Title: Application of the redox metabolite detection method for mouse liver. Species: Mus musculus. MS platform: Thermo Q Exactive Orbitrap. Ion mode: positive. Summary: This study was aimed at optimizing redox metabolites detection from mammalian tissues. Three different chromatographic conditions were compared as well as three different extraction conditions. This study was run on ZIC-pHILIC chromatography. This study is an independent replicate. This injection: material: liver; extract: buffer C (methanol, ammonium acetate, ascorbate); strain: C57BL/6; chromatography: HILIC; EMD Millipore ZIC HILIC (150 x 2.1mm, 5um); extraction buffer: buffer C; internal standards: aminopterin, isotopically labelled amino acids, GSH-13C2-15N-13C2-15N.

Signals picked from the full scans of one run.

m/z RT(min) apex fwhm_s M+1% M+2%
350.039 12.66 3.2e4 11 - -
143.107 12.66 2.9e4 42 - -
327.253 12.66 2.3e4 31 - -
265.180 12.70 3.6e4 162 - -
141.091 12.73 4.6e4 136 - -
250.188 12.73 3.5e4 53 - -
374.063 12.77 2.4e4 20 - -
151.112 12.81 3.7e4 79 - -
220.133 12.81 2.7e4 26 - -
196.093 12.81 2.5e4 13 - -
148.061 12.81 2.4e4 24 - -
283.025 12.84 3.5e4 15 - -
317.001 12.84 3.4e4 20 - -
212.071 12.84 3.2e4 18 - -
82.014 12.84 3.1e4 33 - -
101.060 12.84 2.9e4 24 - -
72.081 12.84 2.9e4 66 - -
107.070 12.84 2.5e4 28 - -
177.061 12.88 1.6e5 22 - -
155.079 12.88 1.3e5 22 - -
217.053 12.88 9.2e4 20 - -
70.065 12.88 9.1e4 22 - -
252.063 12.88 5.1e4 20 - -
253.097 12.88 4.6e4 22 - -
297.019 12.88 3.5e4 15 - -
312.167 12.88 3.1e4 15 - -
280.105 12.88 2.8e4 28 - -
168.123 12.88 2.6e4 35 - -
140.108 12.92 8.4e4 22 - -
132.102 12.92 6.8e4 53 - -
211.037 12.92 3.7e4 20 - -
244.190 12.92 2.9e4 15 - -
415.211 12.92 2.9e4 11 - -
408.272 12.92 2.7e4 13 - -
161.092 12.92 2.7e4 9 - -
155.118 12.92 2.6e4 22 - -
135.081 12.92 2.4e4 20 - -
122.084 12.95 5.9e4 24 - -
195.059 12.95 3.8e4 22 - -
177.087 12.95 3.0e4 15 - -
141.066 12.95 2.7e4 9 - -
235.051 12.95 2.5e4 18 - -
191.139 12.99 2.7e5 24 9 -
139.112 12.99 3.3e4 20 - -
448.290 12.99 2.6e4 26 - -
74.098 12.99 2.4e4 9 - -
236.113 12.99 2.4e4 11 - -
139.018 13.02 1.6e5 24 - -
172.097 13.02 2.9e4 66 - -
90.091 13.02 2.8e4 28 - -
138.091 13.02 2.5e4 28 - -
206.067 13.02 2.4e4 11 - -
198.906 13.06 3.5e4 13 - -
244.933 13.06 2.8e4 15 - -
125.096 13.06 2.6e4 18 - -
415.042 13.10 3.4e4 15 - -
327.253 13.10 3.1e4 15 - -
226.904 13.10 2.7e4 39 - -
148.025 13.13 3.2e4 39 - -
252.159 13.13 3.2e4 18 - -
421.321 13.13 2.8e4 74 - -
197.009 13.13 2.6e4 9 - -
521.381 13.13 2.5e4 11 - -
236.897 13.17 4.2e4 68 - -
294.227 13.17 3.6e4 333 - -
226.936 13.17 2.6e4 26 - -
177.091 13.17 2.6e4 50 - -
132.077 13.21 6.8e4 55 - -
340.267 13.21 4.0e4 13 - -
322.295 13.21 3.0e4 81 - -
327.078 13.21 2.6e4 9 - -
369.249 13.24 6.0e4 24 - -
137.046 13.24 4.1e4 42 - -
140.959 13.24 2.5e4 13 - -
115.112 13.24 2.5e4 18 - -
332.005 13.24 2.4e4 9 - -
141.066 13.24 2.4e4 13 - -
139.112 13.28 3.0e4 13 - -
287.221 13.28 2.6e4 15 - -
229.235 13.28 2.5e4 28 - -
109.101 13.28 2.4e4 24 - -
139.018 13.32 1.8e5 15 - -
189.135 13.32 1.2e5 28 - -
144.102 13.32 1.1e5 28 - -
164.067 13.32 1.0e5 337 - -
120.972 13.32 3.7e4 114 - -
185.092 13.32 3.3e4 33 - -
208.191 13.32 2.8e4 35 - -
125.038 13.32 2.6e4 50 - -
194.175 13.32 2.5e4 13 - -
240.096 13.35 3.4e4 24 - -
268.104 13.35 3.2e4 37 - -
74.060 13.35 3.2e4 18 - -
130.933 13.35 3.0e4 37 - -
526.431 13.35 3.0e4 22 - -
107.070 13.35 2.8e4 15 - -
357.249 13.39 1.4e5 28 20 -
139.050 13.39 7.1e4 417 - -
620.436 13.39 4.1e4 94 - -
128.071 13.39 3.8e4 53 - -
